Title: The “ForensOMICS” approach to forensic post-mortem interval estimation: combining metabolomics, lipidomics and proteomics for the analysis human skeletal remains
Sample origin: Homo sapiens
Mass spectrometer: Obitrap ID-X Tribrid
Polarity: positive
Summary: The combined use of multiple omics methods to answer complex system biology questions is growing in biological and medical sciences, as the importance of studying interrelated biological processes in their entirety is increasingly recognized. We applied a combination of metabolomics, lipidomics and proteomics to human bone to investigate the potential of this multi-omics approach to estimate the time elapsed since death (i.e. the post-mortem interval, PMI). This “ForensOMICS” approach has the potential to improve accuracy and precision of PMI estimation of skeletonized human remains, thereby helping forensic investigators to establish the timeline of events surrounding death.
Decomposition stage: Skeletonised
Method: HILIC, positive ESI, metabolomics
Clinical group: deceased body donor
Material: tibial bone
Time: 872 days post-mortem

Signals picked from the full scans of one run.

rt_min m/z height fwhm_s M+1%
8.22 258.899 5.2e4 5 -
8.22 173.458 4.7e4 3 -
8.22 714.974 3.8e4 11 -
8.25 186.112 1.2e5 5 -
8.25 481.240 4.1e4 5 -
8.25 242.925 3.5e4 7 -
8.27 203.139 7.5e4 5 -
8.30 117.138 1.0e5 21 -
8.31 130.159 4.2e5 13 -
8.31 537.676 7.2e4 6 -
8.31 857.597 5.7e4 9 48
8.31 778.546 3.7e4 3 -
8.31 578.414 3.6e4 3 -
8.31 567.361 3.4e4 9 -
8.32 186.123 9.8e4 4 -
8.32 523.335 3.9e4 14 83
8.33 286.176 1.6e5 4 -
8.33 184.985 1.4e5 23 -
8.33 836.087 8.8e4 3 -
8.33 740.463 7.1e4 3 -
8.33 904.692 7.0e4 7 -
8.33 577.366 6.9e4 6 42
8.33 513.888 6.5e4 7 -
8.33 668.481 6.4e4 11 -
8.33 493.650 6.3e4 10 51
8.33 992.744 6.0e4 12 44
8.33 303.883 5.6e4 14 -
8.33 563.068 5.5e4 16 85
8.33 533.717 5.1e4 3 96
8.33 479.309 4.7e4 5 -
8.33 607.764 4.4e4 3 -
8.33 131.118 4.3e4 4 -
8.33 832.635 4.0e4 3 -
8.33 329.145 3.9e4 6 -
8.33 301.198 3.8e4 3 -
8.33 553.020 3.7e4 5 -
8.33 548.364 3.6e4 3 -
8.33 216.134 3.4e4 3 -
8.33 354.285 3.3e4 3 -
8.35 117.102 4.8e4 5 -
8.36 202.155 4.0e5 5 14
8.36 520.332 2.0e5 10 -
8.36 182.057 1.4e5 3 -
8.36 143.613 1.3e5 4 -
8.36 557.914 1.2e5 3 -
8.36 734.521 1.2e5 3 -
8.36 173.458 1.2e5 5 -
8.36 709.445 1.1e5 3 83
8.36 548.393 9.7e4 3 78
8.36 552.351 9.4e4 3 -
8.36 643.906 8.8e4 3 -
8.36 505.891 7.8e4 3 -
8.36 775.484 6.9e4 4 -
8.36 879.610 6.9e4 3 64
8.36 186.981 5.7e4 27 -
8.36 186.148 5.7e4 7 -
8.36 607.094 5.5e4 7 -
8.36 581.702 4.9e4 11 -
8.36 905.696 4.9e4 6 -
8.36 482.405 4.9e4 6 -
8.36 651.483 4.8e4 13 -
8.36 705.011 4.4e4 11 -
8.36 496.420 4.2e4 6 -
8.36 565.361 4.0e4 16 -
8.37 659.481 3.9e5 11 65
8.37 615.454 3.4e5 2 61
8.37 681.493 3.3e5 7 82
8.37 637.467 3.2e5 3 75
8.37 703.507 3.1e5 2 -
8.37 593.441 3.1e5 19 -
8.37 747.533 2.7e5 3 116
8.37 571.428 2.7e5 3 59
8.37 725.520 2.6e5 7 90
8.37 432.280 2.5e5 18 -
8.37 476.306 2.2e5 28 20
8.37 388.254 2.1e5 18 -
8.37 549.415 2.1e5 16 66
8.37 769.546 2.1e5 3 54
8.37 623.452 2.0e5 2 68
8.37 579.426 1.8e5 3 62
8.37 645.465 1.7e5 2 61
8.37 791.560 1.6e5 3 93
8.37 527.402 1.5e5 14 66
8.37 711.504 1.5e5 3 -
8.37 144.593 1.4e5 4 -
8.37 733.517 1.4e5 13 -
8.37 689.993 1.4e5 3 -
8.37 143.616 1.3e5 3 -
8.37 601.439 1.3e5 11 71
8.37 144.590 1.2e5 3 -
8.37 608.384 1.2e5 3 33
8.37 755.531 1.2e5 3 31
8.37 667.980 1.2e5 10 -
8.37 535.399 1.1e5 3 53
8.37 814.074 1.1e5 3 -
8.37 557.412 1.1e5 11 -
8.37 687.431 9.7e4 3 83
8.37 778.045 9.2e4 3 -
8.37 582.036 8.9e4 3 -
8.37 596.378 8.8e4 2 -
8.37 621.392 8.7e4 3 54
8.37 173.461 8.6e4 4 -
8.37 731.457 8.4e4 6 53
8.37 876.661 8.0e4 5 -
8.37 596.509 7.8e4 3 -
8.37 858.100 7.7e4 7 -
8.37 696.437 7.5e4 3 -
8.37 599.380 7.4e4 3 82
8.37 841.522 6.6e4 9 -
8.37 327.201 6.6e4 25 -
8.37 409.183 6.6e4 2 -
8.37 538.011 6.3e4 3 53
8.37 821.569 6.2e4 9 55
8.37 948.718 6.2e4 7 55
8.37 555.353 5.8e4 4 -
8.37 483.376 5.6e4 10 -
8.37 861.669 5.6e4 4 -
8.37 533.341 5.6e4 6 -
8.37 836.588 5.5e4 8 -
8.37 345.213 5.2e4 7 -
8.37 625.729 5.1e4 3 -
8.37 611.052 4.8e4 9 -
8.37 489.314 4.5e4 6 -
8.37 478.974 4.4e4 12 -
8.37 700.555 4.3e4 8 -
8.37 920.687 4.3e4 10 -
8.37 629.471 4.2e4 4 -
8.37 508.457 4.1e4 8 -
8.37 484.239 3.8e4 4 -
8.37 464.430 3.7e4 7 -
8.37 651.454 3.6e4 3 -
8.37 227.175 3.5e4 16 -
8.37 484.219 3.5e4 5 -
8.38 141.958 3.7e5 3 -
8.38 126.055 2.4e5 4 -
8.38 139.988 2.0e5 3 -
8.38 182.985 1.8e5 3 -
8.38 344.228 1.5e5 43 -
8.38 141.983 1.0e5 3 -
8.38 665.419 9.7e4 4 91
8.38 284.206 8.6e4 20 -
8.38 697.439 7.8e4 2 -
8.38 799.557 5.7e4 4 81
8.38 491.374 5.7e4 15 -
8.38 113.963 5.6e4 3 -
8.38 159.969 3.8e4 17 -
8.42 130.159 4.4e5 8 -
8.42 704.008 3.2e5 6 -
8.42 667.478 2.0e5 4 -
8.42 770.048 1.9e5 6 -
8.42 261.180 1.8e5 3 -
8.42 441.209 1.5e5 4 -
8.42 328.232 1.2e5 7 -
8.42 119.083 1.2e5 2 -
8.42 704.510 1.2e5 3 -
8.42 652.411 1.1e5 14 -
8.42 616.458 1.0e5 10 -
8.42 813.571 1.0e5 11 107
8.42 283.162 1.0e5 3 -
8.42 753.471 9.9e4 4 -
8.42 513.386 9.7e4 5 -
8.42 857.598 8.6e4 6 -
8.42 819.510 8.5e4 3 -
8.42 592.418 8.5e4 2 -
8.42 643.405 8.0e4 4 -
8.42 533.717 7.6e4 4 -
8.42 435.224 7.5e4 4 -
8.42 756.031 7.4e4 21 -
8.42 797.497 6.8e4 6 -
8.42 816.640 6.7e4 7 -
8.42 775.986 6.7e4 2 -
8.42 170.125 6.3e4 4 -
8.42 690.494 5.8e4 10 -
8.42 596.712 5.6e4 7 -
8.42 728.587 4.8e4 5 -
8.42 636.444 4.6e4 8 -
8.42 433.283 4.6e4 18 -
8.42 638.973 4.1e4 3 -
8.42 510.436 4.0e4 3 -
8.42 567.361 3.8e4 7 -
8.42 640.534 3.8e4 6 -
8.42 865.596 3.4e4 7 -
8.42 526.430 3.4e4 7 -
8.43 140.068 3.5e5 4 -
8.43 117.725 7.8e4 3 -
8.43 118.449 7.3e4 3 -
8.43 553.724 5.7e4 4 -
8.43 680.478 3.5e4 14 -
8.43 463.191 3.4e4 4 -
8.44 235.165 1.4e5 3 -
8.44 300.201 6.3e4 31 -
8.44 117.724 5.3e4 3 -
8.44 753.973 4.4e4 8 -
8.44 226.154 3.8e4 4 -
8.45 257.147 1.6e5 3 -
8.45 689.491 1.5e5 35 -
8.45 564.358 1.4e5 16 -
8.45 130.086 1.3e5 5 -
8.45 712.006 1.2e5 7 -
8.45 734.019 1.2e5 11 -
8.45 372.259 1.2e5 9 -
8.45 777.543 8.9e4 6 -
8.45 594.444 8.9e4 4 -
8.45 508.325 7.8e4 3 48
8.45 416.285 7.3e4 18 -
8.45 156.042 6.3e4 4 -
8.45 860.665 6.0e4 8 -
8.45 240.180 5.8e4 24 -
8.45 577.743 5.7e4 11 -
8.45 523.000 5.6e4 6 -
8.45 521.335 5.3e4 8 -
8.45 504.338 5.1e4 11 -
8.45 712.507 4.8e4 10 -
8.45 582.036 4.8e4 3 -
8.45 844.083 4.2e4 4 -
8.45 299.257 4.0e4 5 -
8.45 597.046 3.9e4 4 -
8.45 464.299 3.6e4 6 -
8.45 629.972 3.6e4 4 -
8.45 480.426 3.5e4 5 -
8.45 592.390 3.4e4 5 -
8.46 176.139 7.1e4 6 -
8.46 621.894 4.0e4 4 -
8.48 308.888 3.8e4 11 -
8.49 593.943 1.7e5 14 -
8.49 152.070 8.3e4 5 -
8.49 460.311 6.2e4 11 -
8.49 607.429 4.2e4 6 -
8.49 393.210 4.2e4 11 -
8.49 389.257 4.2e4 18 -
8.49 567.026 4.0e4 7 -
8.49 400.182 3.6e4 4 -
8.56 306.892 7.3e4 19 -
8.56 140.995 5.7e4 23 -
8.57 345.144 8.3e4 4 20
8.60 130.159 3.6e5 5 -
8.60 229.154 2.3e5 14 12
8.60 132.076 7.7e4 3 -
8.60 143.081 6.2e4 5 -
8.60 215.139 4.7e4 6 -
8.61 104.070 4.7e4 4 -
8.64 163.115 2.8e5 5 9
8.64 342.212 3.4e4 10 -
8.65 189.123 7.8e4 7 -
8.66 117.138 1.2e5 14 -
8.67 303.154 2.0e5 5 15
8.67 480.786 4.1e4 3 -
8.67 169.170 3.9e4 30 -
8.71 385.172 8.4e4 5 21
8.71 241.154 6.7e4 6 -
8.72 130.159 3.7e5 20 -
8.72 145.097 2.6e5 30 -
8.72 125.986 1.1e5 34 -
8.72 113.107 7.8e4 6 -
8.72 320.171 7.5e4 4 -
8.72 383.229 7.5e4 5 -
8.72 835.584 7.2e4 10 -
8.72 115.086 6.1e4 5 -
8.72 264.107 6.0e4 2 -
8.72 665.919 5.5e4 4 -
8.72 422.384 4.1e4 7 -
8.72 127.086 3.6e4 32 -
8.72 357.213 3.5e4 3 -
8.72 288.118 3.5e4 2 -
8.74 308.071 4.4e4 4 -
8.77 126.055 2.3e5 26 -
8.78 138.055 1.1e5 4 -
8.80 118.086 3.7e5 6 -
8.83 143.996 3.6e4 25 -
8.84 242.149 4.4e4 5 -
8.87 272.160 1.2e5 4 14
8.87 223.107 4.9e4 3 -
8.88 126.055 2.2e5 16 -
8.88 220.934 5.4e4 18 -
8.89 288.921 1.2e5 7 -
8.90 117.138 1.4e5 12 -
8.90 281.904 1.4e5 7 -
8.90 349.892 9.0e4 5 -
8.90 218.919 5.1e4 3 -
8.90 492.883 4.3e4 3 -
8.91 299.182 1.1e5 5 13
8.91 417.879 1.1e5 3 -
8.91 621.840 9.9e4 3 -
8.91 420.885 9.2e4 3 -
8.91 488.872 8.3e4 3 -
8.91 608.876 7.8e4 10 -
8.91 624.846 7.1e4 3 -
8.91 556.859 6.6e4 3 -
8.91 352.897 6.4e4 3 -
8.91 692.833 5.9e4 3 -
8.91 424.897 4.6e4 5 -
8.91 442.869 4.0e4 3 -
8.91 422.882 3.6e4 2 -
8.91 510.856 3.6e4 2 -
8.91 540.889 3.6e4 9 -
8.92 553.853 8.9e4 3 -
8.92 757.815 5.1e4 4 -
8.92 760.820 4.8e4 3 -
8.92 689.828 4.3e4 3 -
8.92 828.808 3.8e4 3 -
8.92 825.802 3.8e4 3 -
8.92 896.795 3.5e4 3 -
8.93 525.287 4.4e4 9 -
8.93 969.797 4.2e4 7 -
8.94 173.458 5.6e4 5 -
8.95 216.145 1.8e5 4 7
8.95 217.104 1.2e5 8 -
8.95 941.820 8.1e4 6 -
8.95 481.261 7.0e4 9 -
8.95 131.081 3.4e4 5 -
8.96 167.079 1.1e5 7 8
8.96 309.153 5.8e4 4 -
8.96 737.358 4.8e4 6 68
8.96 287.182 3.7e4 4 -
8.97 804.843 4.1e5 6 15
8.97 294.938 3.8e5 7 4
8.97 975.313 1.9e5 5 93
8.97 873.332 1.7e5 5 56
8.97 941.320 1.5e5 6 14
8.97 839.338 1.4e5 6 125
8.97 771.351 8.0e4 6 -
8.97 173.078 5.9e4 8 -
8.97 140.068 4.9e4 5 -
8.97 668.869 4.4e4 6 -
8.97 280.126 3.4e4 3 -
8.98 940.818 4.6e5 6 -
8.98 736.856 2.1e5 6 -
8.98 907.326 1.6e5 5 118
8.98 805.345 1.2e5 6 51
8.98 105.037 5.6e4 5 -
8.98 122.063 3.4e4 5 -
8.99 253.127 5.1e4 3 -
8.99 161.103 4.9e4 4 -
9.00 173.460 1.1e5 4 -
9.00 350.180 1.0e5 3 -
9.00 349.183 9.4e4 10 -
9.00 393.210 9.1e4 10 23
9.00 305.157 8.6e4 9 -
9.00 261.130 8.4e4 8 -
9.00 437.235 7.7e4 9 -
9.00 657.366 4.1e4 7 -
9.00 569.313 4.0e4 8 -
9.00 683.970 3.7e4 4 -
9.00 447.292 3.5e4 8 -
9.03 162.050 3.7e4 5 -
9.04 352.897 4.3e4 6 -
9.05 417.879 7.0e4 8 -
9.05 424.897 4.8e4 8 -
9.06 130.159 2.2e5 5 -
9.06 216.922 1.1e5 8 -
9.06 272.160 5.1e4 4 -
9.07 314.134 4.8e4 7 -
9.08 118.086 3.9e5 7 7
9.13 133.133 1.6e5 6 -
9.13 599.378 3.7e4 18 -
9.13 414.234 3.5e4 5 -
9.15 169.170 3.4e4 29 -
9.16 115.086 9.4e4 5 -
9.16 132.113 8.2e4 4 -
9.16 154.095 5.2e4 4 -
9.16 160.034 5.0e4 5 -
9.17 273.166 9.2e4 4 -
9.17 270.155 1.4e5 3 13
9.18 118.086 3.7e5 8 -
9.18 130.159 2.6e5 6 -
9.18 426.198 6.6e4 5 -
9.18 243.145 5.5e4 3 -
9.18 173.458 5.1e4 3 -
9.18 265.126 4.6e4 5 -
9.19 448.180 3.9e4 6 -
9.20 174.050 3.8e4 4 -
9.21 130.086 3.5e5 3 7
9.22 165.054 6.3e4 5 -
9.22 343.197 4.8e4 9 -
9.22 136.075 4.6e4 5 -
9.23 182.081 1.9e5 5 10
9.23 226.044 1.4e5 5 14
9.23 369.213 8.6e4 6 -
9.23 362.019 7.4e4 5 -
9.25 393.954 5.9e4 5 -
9.25 205.068 5.5e4 5 -
9.26 325.966 7.4e4 5 -
9.26 282.003 4.3e4 7 -
9.31 130.159 2.3e5 10 -
9.31 141.066 5.0e4 5 -
9.32 187.107 1.8e5 4 -
9.36 245.149 7.1e4 6 -
9.36 497.271 6.4e4 6 -
9.37 126.055 2.4e5 8 -
9.37 513.229 3.7e4 4 -
9.38 213.123 4.6e4 6 -
9.39 281.904 1.6e5 42 -
9.39 349.892 1.1e5 41 13
9.39 173.460 1.1e5 5 -
9.39 417.879 8.9e4 37 -
9.39 214.129 5.7e4 4 -
9.39 442.869 3.9e4 5 -
9.39 708.510 3.9e4 5 -
9.39 255.905 3.6e4 17 -
9.39 242.925 3.5e4 7 -
